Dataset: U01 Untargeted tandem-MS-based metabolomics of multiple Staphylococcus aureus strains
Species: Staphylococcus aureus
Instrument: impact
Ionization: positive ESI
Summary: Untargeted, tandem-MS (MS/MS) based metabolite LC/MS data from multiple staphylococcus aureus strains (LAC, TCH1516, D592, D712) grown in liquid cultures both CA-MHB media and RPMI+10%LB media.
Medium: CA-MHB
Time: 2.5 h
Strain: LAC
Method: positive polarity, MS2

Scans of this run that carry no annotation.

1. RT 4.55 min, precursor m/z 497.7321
#,m/z (Th),INTENSITY
1,101.068,9
2,116.068,100
3,120.078,16
4,136.073,50
5,157.058,8
6,185.053,24
7,226.079,11
8,229.151,13
9,230.076,35
10,231.079,8
11,231.110,12
12,233.126,44
13,233.161,8
14,243.104,10
15,244.090,26
16,245.126,11
17,247.102,16
18,248.086,16
19,248.138,11
20,261.123,16
21,276.130,11
22,279.133,18
23,328.129,11
24,341.110,16
25,358.135,34
26,359.119,26
27,443.155,16
28,460.179,9

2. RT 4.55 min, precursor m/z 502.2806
#,m/z (Th),INTENSITY
1,120.076,19
2,155.077,20
3,173.127,65
4,183.148,43
5,184.107,12
6,195.112,20
7,198.125,13
8,201.120,17
9,211.142,17
10,213.086,14
11,215.139,100
12,217.128,26
13,226.116,80
14,229.150,14
15,230.113,45
16,233.130,18
17,243.110,13
18,245.125,19
19,294.181,20
20,308.195,13
21,312.187,11
22,337.224,13
23,340.160,73
24,341.165,15
25,409.247,12
26,425.249,14
27,453.243,38
28,454.249,13

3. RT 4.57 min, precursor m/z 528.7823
#,m/z (Th),INTENSITY
1,120.080,6
2,127.084,33
3,132.100,14
4,141.100,26
5,155.080,69
6,156.082,7
7,169.094,16
8,173.127,9
9,183.147,10
10,186.122,74
11,187.122,7
12,214.115,12
13,215.135,6
14,217.133,9
15,219.133,23
16,229.152,95
17,230.155,10
18,245.126,7
19,256.128,17
20,284.123,100
21,285.128,17
22,300.156,9
23,369.210,24
24,383.196,6
25,397.205,45
26,398.210,7
27,468.276,8
28,496.275,14

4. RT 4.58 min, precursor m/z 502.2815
#,m/z (Th),INTENSITY
1,120.076,11
2,136.076,18
3,155.083,15
4,173.127,71
5,181.093,11
6,183.113,11
7,183.150,29
8,197.128,12
9,198.123,19
10,211.145,29
11,215.138,100
12,217.127,16
13,226.087,12
14,226.116,64
15,229.154,23
16,230.114,22
17,243.110,14
18,245.128,31
19,268.166,12
20,294.182,14
21,337.226,13
22,340.163,67
23,341.164,11
24,365.217,12
25,391.236,15
26,409.251,11
27,425.251,21
28,453.245,34

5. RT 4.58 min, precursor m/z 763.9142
#,m/z (Th),INTENSITY
1,169.133,15
2,173.127,18
3,197.127,12
4,215.138,98
5,216.141,14
6,226.118,46
7,229.154,8
8,230.113,9
9,244.127,19
10,310.211,16
11,316.187,13
12,340.162,38
13,357.212,100
14,358.216,16
15,409.280,8
16,425.251,12
17,453.246,24
18,454.248,11
19,537.301,9
20,553.333,28
21,635.352,10
22,636.344,7
23,638.351,15
24,653.359,28
25,654.361,8
26,663.855,23
27,664.356,22
28,664.856,9

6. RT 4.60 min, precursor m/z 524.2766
#,m/z (Th),INTENSITY
1,120.078,15
2,126.053,6
3,148.059,5
4,167.118,7
5,171.149,54
6,172.150,6
7,195.113,14
8,199.144,19
9,209.092,6
10,217.134,26
11,245.114,100
12,246.118,12
13,342.182,28
14,343.187,6
15,358.212,11
16,375.239,6
17,376.682,23
18,377.184,7
19,425.211,61
20,425.712,24
21,426.216,9
22,427.272,12
23,455.267,28
24,456.269,10
25,472.295,14
26,480.261,6
27,486.277,10
28,508.245,15

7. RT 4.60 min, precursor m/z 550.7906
#,m/z (Th),INTENSITY
1,120.079,3
2,133.059,6
3,136.074,26
4,155.080,26
5,183.147,24
6,211.142,3
7,213.086,18
8,217.132,21
9,218.135,3
10,230.112,100
11,231.114,10
12,233.127,3
13,235.143,19
14,236.145,3
15,240.169,9
16,245.127,15
17,246.129,3
18,252.133,15
19,263.138,10
20,302.148,3
21,337.222,43
22,338.225,8
23,360.190,4
24,365.217,25
25,366.219,4
26,399.201,10
27,400.203,3
28,484.292,3

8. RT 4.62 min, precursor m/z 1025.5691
#,m/z (Th),INTENSITY
1,245.113,5
2,342.180,7
3,355.160,3
4,373.171,5
5,455.265,10
6,456.268,3
7,472.292,3
8,486.268,3
9,555.330,3
10,583.324,32
11,584.327,10
12,653.402,8
13,654.405,3
14,682.393,4
15,730.378,2
16,781.461,43
17,782.464,18
18,783.467,4
19,810.406,2
20,827.431,100
21,828.434,44
22,829.436,11
23,1025.568,60

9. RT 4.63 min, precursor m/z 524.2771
#,m/z (Th),INTENSITY
1,120.079,19
2,126.052,10
3,167.117,6
4,171.148,66
5,195.111,19
6,199.142,18
7,209.089,6
8,217.132,36
9,218.133,6
10,227.101,8
11,245.114,100
12,246.116,17
13,342.180,29
14,343.183,9
15,358.213,11
16,376.683,20
17,377.179,8
18,425.208,56
19,425.707,26
20,426.215,7
21,427.268,18
22,428.269,7
23,455.263,31
24,456.266,7
25,472.289,15
26,480.258,7
27,486.270,8
28,508.241,15

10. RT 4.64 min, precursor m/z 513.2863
#,m/z (Th),INTENSITY
1,120.079,26
2,126.053,9
3,167.116,8
4,171.148,29
5,181.096,6
6,195.112,17
7,199.143,8
8,209.091,8
9,217.132,34
10,218.136,5
11,227.102,7
12,233.164,6
13,245.114,100
14,246.119,11
15,314.185,4
16,342.181,46
17,343.184,10
18,355.163,5
19,358.212,13
20,359.213,4
21,375.238,6
22,427.270,21
23,428.274,5
24,455.265,37
25,456.268,11
26,472.292,17
27,473.294,5
28,486.272,8

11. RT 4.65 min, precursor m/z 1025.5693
#,m/z (Th),INTENSITY
1,245.112,6
2,342.180,8
3,355.159,3
4,356.146,2
5,373.170,5
6,455.264,10
7,456.267,3
8,472.290,3
9,486.267,3
10,555.329,3
11,583.323,31
12,584.326,10
13,585.330,2
14,653.401,8
15,654.404,3
16,682.391,4
17,730.377,2
18,781.460,41
19,782.464,17
20,783.466,4
21,810.405,2
22,827.430,100
23,828.433,42
24,829.436,10
25,1025.568,66

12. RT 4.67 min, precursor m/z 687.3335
#,m/z (Th),INTENSITY
1,157.095,3
2,167.080,10
3,183.148,5
4,184.106,4
5,185.091,6
6,189.085,6
7,195.076,3
8,212.101,20
9,217.080,23
10,218.083,3
11,229.153,100
12,230.156,13
13,288.118,8
14,309.144,8
15,314.148,4
16,326.169,3
17,343.196,6
18,401.182,3
19,419.191,3
20,440.249,16
21,441.252,4
22,516.209,6
23,534.219,20
24,535.222,5
25,605.253,3
26,619.275,3
27,619.301,3
28,647.302,6

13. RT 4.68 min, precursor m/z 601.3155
#,m/z (Th),INTENSITY
1,136.073,38
2,155.080,36
3,173.126,16
4,183.148,42
5,184.107,12
6,212.101,34
7,213.085,18
8,216.099,10
9,217.082,23
10,217.131,54
11,229.153,11
12,230.112,40
13,234.108,21
14,235.143,38
15,240.168,13
16,245.127,24
17,252.132,28
18,263.137,14
19,313.150,13
20,314.132,26
21,331.160,48
22,332.144,33
23,337.222,100
24,338.226,18
25,365.216,42
26,366.221,11
27,399.200,16
28,581.346,13

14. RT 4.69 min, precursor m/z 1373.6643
#,m/z (Th),INTENSITY
1,212.102,11
2,229.153,22
3,230.156,3
4,440.248,54
5,441.252,13
6,534.218,10
7,553.334,9
8,554.336,3
9,601.258,3
10,619.271,4
11,647.304,6
12,706.304,3
13,755.391,4
14,803.320,3
15,821.331,11
16,822.337,4
17,906.422,6
18,907.427,3
19,916.406,12
20,917.407,6
21,934.415,66
22,935.418,29
23,936.422,8
24,1086.550,5
25,1145.515,8
26,1146.518,5
27,1356.636,3
28,1373.665,100

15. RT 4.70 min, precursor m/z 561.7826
#,m/z (Th),INTENSITY
1,133.058,4
2,136.073,64
3,137.076,7
4,155.079,25
5,183.147,23
6,211.143,4
7,213.085,18
8,217.132,44
9,218.137,7
10,230.112,100
11,231.115,14
12,233.127,4
13,235.142,35
14,236.145,5
15,240.168,6
16,245.127,21
17,246.131,3
18,252.132,13
19,263.137,13
20,337.221,44
21,338.223,12
22,360.191,5
23,365.216,24
24,366.220,4
25,399.201,9
26,430.717,5
27,512.283,3
28,527.298,6

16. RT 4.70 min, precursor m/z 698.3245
#,m/z (Th),INTENSITY
1,120.078,4
2,167.078,7
3,171.075,5
4,183.148,7
5,184.105,4
6,185.090,7
7,189.084,11
8,195.075,5
9,211.143,5
10,212.101,20
11,217.080,42
12,217.132,3
13,218.083,5
14,229.153,100
15,230.155,16
16,288.118,13
17,309.144,9
18,343.196,5
19,440.247,17
20,462.231,5
21,516.209,5
22,534.218,15
23,535.226,5
24,554.767,8
25,555.264,5
26,575.313,3
27,619.268,4
28,647.296,5

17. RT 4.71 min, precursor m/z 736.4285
#,m/z (Th),INTENSITY
1,116.069,6
2,183.147,6
3,197.126,7
4,200.138,13
5,211.141,7
6,213.122,100
7,214.126,13
8,215.137,4
9,217.132,5
10,219.148,6
11,229.152,10
12,230.112,13
13,233.128,15
14,244.128,5
15,245.124,4
16,247.145,5
17,261.123,17
18,262.124,5
19,308.199,5
20,337.225,6
21,360.190,5
22,365.213,4
23,376.184,12
24,377.186,4
25,409.243,4
26,594.327,4
27,620.336,5
28,638.353,6

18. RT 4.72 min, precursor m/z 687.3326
#,m/z (Th),INTENSITY
1,120.079,3
2,167.079,14
3,171.075,4
4,183.148,7
5,184.106,5
6,185.091,6
7,189.085,7
8,195.075,4
9,212.101,21
10,217.080,26
11,229.153,100
12,230.156,14
13,235.106,3
14,288.118,8
15,309.145,7
16,314.146,5
17,326.171,3
18,343.196,4
19,401.181,3
20,419.193,3
21,440.248,13
22,441.253,4
23,516.210,6
24,534.218,23
25,535.224,6
26,605.257,3
27,619.304,3
28,647.302,6

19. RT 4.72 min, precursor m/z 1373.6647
#,m/z (Th),INTENSITY
1,212.101,15
2,229.154,29
3,230.155,5
4,343.196,4
5,440.249,64
6,441.251,17
7,516.213,4
8,534.219,14
9,535.221,5
10,553.335,10
11,603.270,4
12,605.255,3
13,619.281,4
14,647.305,7
15,755.393,4
16,821.331,11
17,822.338,6
18,906.419,8
19,916.408,13
20,917.409,6
21,934.421,55
22,935.423,29
23,936.425,6
24,1086.566,4
25,1145.521,8
26,1146.517,4
27,1356.672,3
28,1373.662,100

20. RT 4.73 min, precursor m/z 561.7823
#,m/z (Th),INTENSITY
1,120.079,8
2,133.060,5
3,136.074,63
4,137.077,5
5,155.079,29
6,183.146,33
7,211.142,4
8,213.085,21
9,217.132,50
10,218.135,7
11,230.111,100
12,231.114,15
13,235.142,38
14,236.146,6
15,240.169,8
16,245.127,25
17,252.133,17
18,261.121,5
19,263.136,14
20,269.161,5
21,337.220,43
22,338.224,9
23,360.192,5
24,365.216,26
25,366.220,6
26,399.200,7
27,430.717,6
28,527.293,6

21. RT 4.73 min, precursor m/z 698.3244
#,m/z (Th),INTENSITY
1,157.097,4
2,167.080,7
3,183.147,11
4,184.107,6
5,185.091,4
6,189.085,7
7,195.072,4
8,211.142,10
9,212.101,15
10,215.136,4
11,217.081,35
12,217.131,7
13,218.084,4
14,229.153,100
15,230.113,4
16,230.157,13
17,244.127,6
18,245.114,8
19,256.128,3
20,288.116,9
21,309.141,5
22,440.249,15
23,462.233,4
24,534.221,12
25,535.222,5
26,554.765,6
27,555.260,5
28,647.304,5

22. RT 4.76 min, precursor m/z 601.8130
#,m/z (Th),INTENSITY
1,116.069,10
2,136.074,7
3,155.079,7
4,167.080,10
5,171.147,3
6,183.147,8
7,199.142,4
8,213.086,6
9,215.085,3
10,217.132,100
11,218.135,14
12,229.153,4
13,230.112,19
14,243.077,5
15,245.127,39
16,246.129,5
17,252.133,5
18,257.095,6
19,263.138,12
20,312.137,3
21,332.144,7
22,337.222,12
23,340.131,29
24,341.134,7
25,360.189,17
26,361.194,4
27,365.216,8
28,459.205,8

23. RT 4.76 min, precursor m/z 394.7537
#,m/z (Th),INTENSITY
1,110.069,49
2,111.069,7
3,116.067,10
4,119.045,6
5,120.079,10
6,136.074,15
7,138.065,8
8,155.081,13
9,164.117,20
10,166.059,63
11,183.144,12
12,209.139,14
13,211.144,17
14,217.136,19
15,220.107,34
16,223.153,21
17,229.154,49
18,230.156,10
19,233.138,8
20,237.133,100
21,238.133,11
22,245.125,18
23,251.144,13
24,261.130,30
25,279.140,10
26,304.212,6
27,350.216,44
28,376.198,30

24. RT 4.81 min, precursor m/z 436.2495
#,m/z (Th),INTENSITY
1,86.087,13
2,107.058,15
3,110.070,59
4,120.079,22
5,141.101,22
6,169.094,35
7,169.136,12
8,183.113,17
9,183.147,64
10,185.163,65
11,199.105,34
12,211.144,24
13,213.159,93
14,217.132,100
15,226.117,13
16,227.102,56
17,229.113,34
18,229.152,27
19,245.130,58
20,268.161,14
21,284.193,17
22,296.152,15
23,310.209,13
24,316.164,15
25,322.188,41
26,342.175,12
27,344.177,41
28,358.213,13

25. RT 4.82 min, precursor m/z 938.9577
#,m/z (Th),INTENSITY
1,173.128,24
2,186.122,100
3,199.068,12
4,201.121,23
5,214.118,43
6,215.137,13
7,217.082,13
8,229.154,17
9,230.113,12
10,233.147,25
11,244.127,12
12,284.123,41
13,346.122,14
14,369.214,15
15,397.207,41
16,415.143,16
17,496.277,18
18,497.236,13
19,589.208,13
20,610.319,28
21,625.319,28
22,702.295,12
23,709.390,23
24,720.305,15
25,813.877,17
26,838.428,22
27,870.419,16
28,870.919,15

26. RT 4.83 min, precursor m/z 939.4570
#,m/z (Th),INTENSITY
1,155.078,21
2,173.129,26
3,186.122,97
4,201.123,30
5,214.118,75
6,217.081,24
7,227.103,21
8,229.154,50
9,230.111,42
10,233.149,41
11,244.127,39
12,245.122,31
13,284.122,77
14,344.180,29
15,397.207,65
16,428.208,27
17,468.281,23
18,496.276,54
19,527.282,100
20,583.330,22
21,610.321,40
22,625.317,42
23,674.350,21
24,684.353,31
25,709.384,53
26,720.304,24
27,838.434,31
28,937.527,26

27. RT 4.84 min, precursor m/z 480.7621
#,m/z (Th),INTENSITY
1,86.093,15
2,110.071,32
3,115.085,18
4,116.070,25
5,120.077,26
6,136.074,77
7,155.080,51
8,169.132,40
9,183.149,33
10,185.163,17
11,197.125,22
12,198.121,21
13,211.145,22
14,217.134,57
15,218.136,17
16,226.119,100
17,227.112,13
18,229.152,39
19,235.144,51
20,240.172,15
21,244.127,34
22,245.127,55
23,252.130,15
24,263.139,14
25,325.186,40
26,337.223,20
27,357.207,13
28,399.201,26

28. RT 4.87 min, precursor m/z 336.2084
#,m/z (Th),INTENSITY
1,86.096,9
2,98.056,7
3,103.051,10
4,120.078,100
5,121.079,10
6,126.052,18
7,130.066,4
8,132.099,7
9,135.099,5
10,167.116,22
11,169.130,10
12,171.147,46
13,172.149,7
14,180.095,3
15,182.117,11
16,195.111,25
17,197.124,7
18,199.144,24
19,200.146,4
20,217.134,44
21,218.133,8
22,245.125,6
23,263.133,4
24,279.168,5
25,280.168,4
26,294.176,5
27,296.192,4
28,314.190,3

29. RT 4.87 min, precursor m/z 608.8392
#,m/z (Th),INTENSITY
1,110.067,20
2,116.068,20
3,120.077,18
4,136.072,28
5,155.080,17
6,183.147,54
7,185.090,13
8,185.163,22
9,201.123,12
10,211.144,14
11,213.088,17
12,213.157,14
13,217.132,59
14,226.118,15
15,226.152,14
16,227.102,14
17,229.152,60
18,230.113,100
19,231.116,13
20,244.129,16
21,245.127,46
22,252.135,13
23,261.126,15
24,337.221,37
25,364.159,21
26,365.217,23
27,408.190,19
28,477.247,15

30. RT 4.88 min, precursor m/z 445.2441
#,m/z (Th),INTENSITY
1,110.069,4
2,119.047,4
3,120.078,10
4,127.084,15
5,136.074,100
6,137.076,10
7,155.080,39
8,156.083,4
9,183.146,7
10,217.132,65
11,218.135,9
12,229.153,90
13,230.156,13
14,235.143,40
15,236.145,7
16,245.127,49
17,246.130,9
18,252.133,5
19,261.120,5
20,263.137,15
21,286.174,25
22,302.150,5
23,337.222,6
24,371.207,6
25,383.227,30
26,384.228,6
27,399.201,22
28,400.204,4
